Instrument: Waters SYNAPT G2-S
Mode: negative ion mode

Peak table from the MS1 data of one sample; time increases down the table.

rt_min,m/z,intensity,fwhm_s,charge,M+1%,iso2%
3.93,361.095,5.8e3,5,1,23,-
3.93,255.098,1.7e3,9,-,-,-
3.93,383.077,1.6e3,6,-,-,-
3.93,196.061,1.1e3,6,-,-,-
3.93,227.103,1.0e3,9,-,-,-
3.95,329.067,5.7e3,5,1,14,-
3.95,337.038,2.7e3,7,1,22,-
3.96,249.088,2.2e3,5,-,-,-
3.96,221.093,9.4e2,5,-,-,-
3.98,271.118,2.9e3,4,-,-,-
3.98,234.080,1.6e3,5,-,-,-
3.98,470.142,1.1e3,4,-,-,-
3.98,339.107,9.9e2,5,-,-,-
4.00,163.040,3.1e3,15,1,11,-
4.00,419.155,2.2e3,5,-,-,-
4.00,289.072,2.2e3,11,1,30,-
4.00,138.056,1.9e3,5,-,-,-
4.00,255.087,1.3e3,5,-,-,-
4.00,272.015,1.3e3,6,-,-,-
4.00,413.090,1.1e3,8,-,-,-
4.00,204.028,1.1e3,4,-,-,-
4.00,399.057,9.7e2,7,-,-,-
4.01,511.178,2.1e3,6,-,-,-
4.01,297.143,2.0e3,11,-,-,-
4.01,275.106,1.4e3,12,-,-,-
4.01,269.045,1.2e3,14,-,-,-
4.01,465.174,1.2e3,4,1,40,-
4.01,379.139,1.1e3,6,1,41,-
4.03,229.156,7.5e3,10,1,11,-
4.03,238.018,2.1e3,5,-,-,-
4.03,260.056,1.3e3,6,-,-,-
4.06,301.107,1.2e3,10,-,-,-
4.06,357.985,1.1e3,11,-,-,-
4.08,479.044,5.3e3,6,1,24,-
4.08,227.140,4.7e3,14,1,13,-
4.08,364.002,2.6e3,22,-,-,-
4.08,289.998,2.5e3,10,-,-,-
4.08,686.096,2.2e3,7,-,-,-
4.08,182.022,2.0e3,7,-,-,-
4.08,274.033,1.8e3,7,-,-,-
